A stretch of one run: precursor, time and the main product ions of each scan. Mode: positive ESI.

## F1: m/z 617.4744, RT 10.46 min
strong (>30%): 559.5177 560.5193
medium (5-30%): 123.0509 123.1187 139.0351 220.0833 540.0103 559.4412 561.5353 615.5740
weak (<5%): 259.0565 309.1697 393.9615 406.8514

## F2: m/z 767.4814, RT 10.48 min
strong (>30%): 198.9741 767.4797
medium (5-30%): 161.0002 176.9908 216.9567 216.9872 231.0948 274.0885 295.1194 434.0148 475.2293 551.5016 559.5203 560.5056

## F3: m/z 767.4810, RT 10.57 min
strong (>30%): 198.9741 767.4780
medium (5-30%): 123.1193 190.0418 216.9852 222.1201 226.9466 239.0262 279.1189 394.2019 483.2057 497.2464 551.5009 552.4960

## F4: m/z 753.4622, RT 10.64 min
strong (>30%): 198.9742 753.4597
medium (5-30%): 123.0424 176.9967 208.0227 226.2326 253.0642 299.2520 323.1405 323.9305 438.2079 451.2159 537.4866 565.5134

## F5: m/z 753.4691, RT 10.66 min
strong (>30%): 198.9741 753.4654
medium (5-30%): 137.1003 199.0080 203.0339 221.0878 233.1140 251.1239 299.2547 475.2397 497.2197 537.4711 565.5210 684.4598

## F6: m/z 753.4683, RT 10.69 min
strong (>30%): 198.9754 753.4675
medium (5-30%): 99.0380 176.0669 192.1160 197.0916 199.9809 216.9869 275.1543 301.2119 437.1987 497.2269 537.5109 751.4766

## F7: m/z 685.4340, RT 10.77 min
strong (>30%): 685.4378
medium (5-30%): 123.0413 123.0817 148.9832 209.0791 217.0397 226.9592 255.1219 256.9728 331.1514 333.1502 357.1412 368.6979 405.2346

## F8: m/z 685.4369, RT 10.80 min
strong (>30%): 685.4316
medium (5-30%): 133.9803 144.9744 157.9939 158.9629 179.0733 181.0851 204.0624 213.0448 312.1623 321.1698 377.1259 530.1800 681.7919

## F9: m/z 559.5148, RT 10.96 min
strong (>30%): 559.5222
medium (5-30%): 101.0745 149.0188 165.0134 186.9969 189.0086 197.0813 254.0724 263.1684 325.1208 356.1519 375.2167 422.2316
weak (<5%): 445.2380

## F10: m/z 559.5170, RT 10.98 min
strong (>30%): 559.5164
medium (5-30%): 123.0853 135.0019 137.0607 193.0822 226.9465 236.9265 239.1234 270.9703 297.0965 323.1520 339.1583 357.2001 557.3925

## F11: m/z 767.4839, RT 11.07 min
strong (>30%): 198.9746 767.4739
medium (5-30%): 158.9692 216.9898 226.9471 227.0183 267.1156 407.2438 414.9156 443.1864 461.2174 489.2596 538.9920 551.5056

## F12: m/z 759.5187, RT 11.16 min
strong (>30%): 195.0033
medium (5-30%): 132.9931 163.0864 165.0537 194.9304 197.0777 203.0425 226.9553 239.1237 252.9761 325.1553 346.1639 565.5155 566.5166

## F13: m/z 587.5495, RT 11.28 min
strong (>30%): 587.5497
medium (5-30%): 147.0032 147.1209 149.9916 183.0609 205.0422 207.0824 208.0633 210.0484 251.1300 291.0483 312.9883 346.1009 519.2650

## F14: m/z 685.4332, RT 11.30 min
strong (>30%): 685.4321
medium (5-30%): 125.1346 147.0024 158.9669 165.1713 197.0721 206.1448 209.0827 213.0134 226.9352 251.1229 343.2197 611.3271 629.4871

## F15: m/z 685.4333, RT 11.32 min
strong (>30%): 685.4316
medium (5-30%): 132.9861 156.9818 165.0499 167.0733 208.0731 211.1003 222.9795 247.0408 263.1245 269.0606 289.1390 325.1639 614.2568

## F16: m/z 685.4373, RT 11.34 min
strong (>30%): 685.4392
medium (5-30%): 102.9788 121.0674 143.0506 153.0573 198.0927 209.0807 239.1204 247.0842 251.1224 276.1161 295.1581 315.1914 397.1820

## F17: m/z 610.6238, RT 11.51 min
strong (>30%): 281.2939 282.2762 299.3037 310.3087 311.3109 327.3340
medium (5-30%): 225.0584 283.2791 300.3008 309.3199 328.3382 565.5694
weak (<5%): 284.2853 566.5673

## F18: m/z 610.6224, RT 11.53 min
strong (>30%): 282.2780 299.3031 310.3095
medium (5-30%): 226.9503 281.2942 283.2767 300.3046 309.3236 311.3117 327.3355 565.5582 566.5732
weak (<5%): 284.2869 312.3119

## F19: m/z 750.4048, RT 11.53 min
strong (>30%): 709.3777 710.3752 711.3844
medium (5-30%): 195.0047 196.0000 198.9709 226.9454 238.1133 241.0402 712.3837
weak (<5%): 180.0761 291.1110 475.2410 606.1072

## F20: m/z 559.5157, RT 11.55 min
strong (>30%): 559.5163
medium (5-30%): 175.0428 177.1297 193.0813 223.1016 229.0906 237.1047 284.1223 307.1542 308.1566 311.0544 315.1032 354.9578 557.3772

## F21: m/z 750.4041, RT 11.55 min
strong (>30%): 198.9727 709.3809 710.3869 711.3782
medium (5-30%): 123.0438 195.0033 197.0047 226.9573 237.1136 317.0477 343.2293 552.5112 709.2921 712.3865

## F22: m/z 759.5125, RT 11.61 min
strong (>30%): 195.0033
medium (5-30%): 158.9606 167.0522 223.0859 239.0957 281.0467 283.2575 299.0331 299.0566 319.1588 355.0687 359.0475 360.0256 759.5139

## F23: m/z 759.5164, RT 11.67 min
strong (>30%): 195.0033
medium (5-30%): 133.0208 176.9930 210.9711 226.9521 250.2666 265.1011 297.1303 304.1258 307.1312 319.0499 351.2161 353.1390 565.5110

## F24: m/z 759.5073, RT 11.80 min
strong (>30%): 195.0023
medium (5-30%): 109.1035 123.0769 123.1134 175.0372 178.0553 178.0962 196.0037 198.9760 216.9205 253.1140 374.1560 381.1623 565.5291

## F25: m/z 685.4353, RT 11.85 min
strong (>30%): 685.4306
medium (5-30%): 132.9834 175.0344 176.0691 223.0901 226.9528 247.0968 324.9765 367.0509 367.1708 437.1992 502.3951 529.0411 645.0012

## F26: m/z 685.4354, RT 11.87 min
strong (>30%): 685.4335
medium (5-30%): 203.0343 203.9504 209.0748 221.0792 226.9397 274.0201 312.9587 358.9536 375.0744 495.0866 555.6426 635.1788
weak (<5%): 283.1404

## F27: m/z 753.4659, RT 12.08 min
strong (>30%): 198.9721 753.4595
medium (5-30%): 137.0594 176.9913 179.0713 179.1052 216.9855 252.9666 475.2390 491.2624 497.2241 537.4838 711.3708
weak (<5%): 329.1622

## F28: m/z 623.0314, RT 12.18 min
strong (>30%): 393.9684 413.9757 477.9868 540.0073 623.0332
medium (5-30%): 269.9343 289.9420 351.9572 373.9653 395.9623 415.9657 455.9846 475.9926 558.0178

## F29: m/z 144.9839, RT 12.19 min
strong (>30%): 121.9694 123.9677
medium (5-30%): 103.9605 131.9647
weak (<5%): 122.9734 133.9624 144.9876

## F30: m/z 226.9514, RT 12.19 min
strong (>30%): 184.2064
medium (5-30%): 100.1147 109.0923 115.9695 125.9644 132.9642 144.9312 145.0693 146.0856 148.0951 156.9762 184.1711 211.1329 212.0998

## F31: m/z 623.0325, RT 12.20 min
strong (>30%): 540.0054 558.0161 623.0328
medium (5-30%): 158.9646 216.9194 331.9505 333.9453 351.9612 393.9740 413.9792 415.9610 455.9874 475.9949 477.9922

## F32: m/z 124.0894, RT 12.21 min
strong (>30%): 124.0889
medium (5-30%): 106.0701 107.0639 122.0978
weak (<5%): 107.0479

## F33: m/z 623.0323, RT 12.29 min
strong (>30%): 477.9884 540.0047 558.0164 623.0322
medium (5-30%): 289.9463 291.9359 331.9530 393.9702 413.9751 415.9699 455.9877 457.9833 475.9947 541.0012

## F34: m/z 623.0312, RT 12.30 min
strong (>30%): 477.9871 540.0059 558.0166 623.0336
medium (5-30%): 248.9767 289.9423 291.9388 331.9539 393.9690 413.9750 415.9709 455.9876 475.9918 541.0079

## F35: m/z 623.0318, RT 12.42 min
strong (>30%): 477.9888 540.0056 558.0161 623.0321
medium (5-30%): 269.9372 289.9424 331.9512 351.9604 393.9674 413.9760 415.9714 455.9854 475.9934 541.0089

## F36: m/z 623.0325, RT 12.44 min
strong (>30%): 477.9877 540.0046 558.0151 623.0311
medium (5-30%): 289.9425 290.9282 331.9518 351.9602 393.9673 413.9757 415.9697 455.9861 475.9925 541.0092

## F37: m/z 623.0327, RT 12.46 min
strong (>30%): 477.9876 540.0059 558.0166 623.0333
medium (5-30%): 289.9434 331.9530 351.9594 353.9526 393.9702 413.9741 415.9702 455.9873 475.9918 541.0080

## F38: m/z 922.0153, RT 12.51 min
strong (>30%): 922.0126
medium (5-30%): 266.9066 622.0303
weak (<5%): 279.9312 431.0177 565.9572 705.9798 717.5588 722.5998 747.2195 781.2942 790.0165 864.1082 864.2155

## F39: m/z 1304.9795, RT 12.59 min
strong (>30%): 683.9500 701.9615 703.9603
medium (5-30%): 582.0159 602.0255 681.9562 685.9516 702.9711 704.9609 711.9586 713.9512
weak (<5%): 661.9519 663.9456 684.9559

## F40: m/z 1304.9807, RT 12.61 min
strong (>30%): 683.9505 701.9622 703.9603
medium (5-30%): 582.0169 602.0234 681.9529 685.9481 702.9642 704.9648 711.9621 713.9598
weak (<5%): 637.9515 663.9406 684.9579

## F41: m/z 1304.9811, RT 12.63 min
strong (>30%): 701.9629 703.9601
medium (5-30%): 582.0149 602.0201 663.9463 681.9560 683.9503 684.9592 685.9498 702.9647 704.9723 711.9627 713.9621
weak (<5%): 724.9574

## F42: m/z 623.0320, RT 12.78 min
strong (>30%): 477.9890 540.0051 558.0156 623.0320
medium (5-30%): 289.9432 331.9515 351.9592 393.9692 413.9750 415.9700 455.9857 457.9840 475.9916 541.0091

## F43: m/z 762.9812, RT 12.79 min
strong (>30%): 540.0058 602.0239 677.9611 695.9789 721.9530 739.9644
medium (5-30%): 520.0094 598.0140 647.9529 678.9518 691.9344 696.9774 722.9653 740.9626

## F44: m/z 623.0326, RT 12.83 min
strong (>30%): 477.9889 540.0054 558.0159 623.0318
medium (5-30%): 289.9414 331.9529 351.9589 393.9703 413.9763 415.9709 455.9863 457.9846 475.9926 541.0084

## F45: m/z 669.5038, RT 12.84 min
strong (>30%): 622.0271
medium (5-30%): 540.0050 602.0142 621.9697 623.0374
weak (<5%): 168.0036 227.8974 233.9661 266.9131 393.9703 455.9862 519.9926 603.0147 639.9844

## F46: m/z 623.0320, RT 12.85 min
strong (>30%): 477.9877 540.0053 558.0159 623.0309
medium (5-30%): 289.9418 331.9514 351.9582 393.9690 413.9753 415.9704 455.9855 457.9820 475.9922 541.0067

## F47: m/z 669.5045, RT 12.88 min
strong (>30%): 622.0297
medium (5-30%): 540.0063 602.0369 603.0298 623.0396 624.0272
weak (<5%): 477.9913 498.2691 559.0245 561.9682 582.0060 609.9507 619.0012 621.9467

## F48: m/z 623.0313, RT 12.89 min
strong (>30%): 477.9876 540.0052 558.0154 623.0320
medium (5-30%): 289.9431 331.9522 351.9586 393.9690 413.9764 415.9716 455.9857 457.9819 475.9941 541.0084

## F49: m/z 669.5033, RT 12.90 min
strong (>30%): 602.0150 622.0286
medium (5-30%): 540.0046 582.0124 601.9451 621.9290 623.0383 638.9781
weak (<5%): 106.0219 506.5966 512.1922 525.6528 571.2810 641.4993

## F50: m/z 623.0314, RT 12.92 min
strong (>30%): 477.9886 540.0055 558.0157 623.0316
medium (5-30%): 289.9425 331.9525 351.9582 373.9623 393.9695 413.9759 415.9703 455.9859 475.9935 541.0071

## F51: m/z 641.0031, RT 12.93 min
strong (>30%): 602.0346
medium (5-30%): 194.8615 246.8537 465.6884 507.7427 517.9961 534.8961 540.0121 552.1156 582.0084 614.7249 622.0365

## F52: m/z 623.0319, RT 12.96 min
strong (>30%): 477.9878 540.0051 558.0172 623.0320
medium (5-30%): 289.9420 331.9522 351.9565 393.9701 413.9751 415.9717 455.9863 457.9824 475.9926 541.0062

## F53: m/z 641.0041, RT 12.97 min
strong (>30%): 602.0220
medium (5-30%): 318.9715 348.0139 352.0273 374.8179 483.7458 494.3836 522.7589 540.0145 562.0174 581.9961 583.8370 603.0140 641.0024

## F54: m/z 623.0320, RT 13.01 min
strong (>30%): 477.9889 540.0051 558.0166 623.0315
medium (5-30%): 289.9425 331.9532 351.9593 393.9697 413.9760 415.9719 455.9858 457.9827 475.9922 541.0092

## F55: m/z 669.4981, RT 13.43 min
strong (>30%): 622.0296
medium (5-30%): 245.9415 316.8392 540.0156 602.0136 621.9605 623.0392 649.9478 657.9597 658.0024

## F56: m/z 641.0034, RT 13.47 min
strong (>30%): 602.0236
medium (5-30%): 268.9785 405.0373 435.8228 455.9947 470.0855 477.9879 518.0013 519.9572 582.0200 603.0208 619.9562 637.9855

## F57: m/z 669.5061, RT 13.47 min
strong (>30%): 622.0323
medium (5-30%): 123.9985 333.1746 338.9334 353.9583 393.9422 413.9731 455.9920 540.0084 602.0298 603.0421 621.9515 623.0239 624.0353

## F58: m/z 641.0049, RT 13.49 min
strong (>30%): 602.0190
medium (5-30%): 121.0185 125.9924 344.0215 412.7597 455.9812 457.9664 518.0005 526.2433 538.0131 561.9994 582.0184 603.0243 617.9673

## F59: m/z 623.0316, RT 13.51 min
strong (>30%): 477.9879 540.0050 558.0154 623.0312
medium (5-30%): 289.9440 331.9540 351.9579 393.9691 413.9755 415.9706 455.9857 457.9834 475.9927 541.0060

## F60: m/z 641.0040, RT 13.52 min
strong (>30%): 602.0201
medium (5-30%): 312.8528 314.9228 360.2164 455.9963 477.9633 482.8658 541.9954 583.6888 602.9496 603.0377 638.9818

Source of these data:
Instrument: maXis
Study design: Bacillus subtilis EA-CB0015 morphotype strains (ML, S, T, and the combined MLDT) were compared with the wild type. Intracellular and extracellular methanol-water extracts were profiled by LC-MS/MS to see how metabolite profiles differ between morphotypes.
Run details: run type: blank
Project: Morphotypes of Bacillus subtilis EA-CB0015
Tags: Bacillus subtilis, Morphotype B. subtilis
